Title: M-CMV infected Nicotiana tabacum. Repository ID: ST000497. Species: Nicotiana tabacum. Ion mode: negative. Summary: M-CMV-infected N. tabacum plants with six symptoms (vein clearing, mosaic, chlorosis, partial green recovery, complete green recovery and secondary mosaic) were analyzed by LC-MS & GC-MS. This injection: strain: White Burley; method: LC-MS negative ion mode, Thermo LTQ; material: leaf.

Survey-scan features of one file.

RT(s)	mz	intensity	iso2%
252	569.0	1.8e3	-
252	489.4	1.7e3	-
252	541.4	1.1e3	-
252	824.4	1.0e3	-
252	421.4	7.4e2	-
252	323.2	5.2e3	-
252	849.3	2.7e3	-
252	433.1	1.3e3	-
252	405.3	1.1e3	-
252	570.4	8.3e2	-
252	763.6	8.0e2	-
253	275.2	3.5e3	-
253	822.4	2.0e3	-
253	313.2	1.5e3	-
253	276.3	1.2e3	-
253	715.2	9.5e2	-
253	801.4	7.7e2	-
253	372.7	1.1e3	-
253	410.3	9.4e2	-
253	389.1	8.8e2	-
253	414.4	8.8e2	-
253	778.4	7.1e2	-
254	427.3	3.9e3	-
254	203.1	2.0e3	-
254	723.6	8.4e2	-
254	608.2	7.2e2	-
254	286.9	9.8e2	-
254	252.3	9.1e2	-
254	646.7	8.0e2	-
254	467.3	7.4e2	-
255	376.3	1.9e3	-
255	833.5	8.0e2	-
255	518.3	6.9e2	-
255	334.4	2.6e3	-
255	819.4	1.8e3	-
255	366.2	1.3e3	-
255	263.1	1.1e3	-
255	644.9	1.1e3	-
255	417.1	1.1e3	-
255	223.1	3.1e3	-
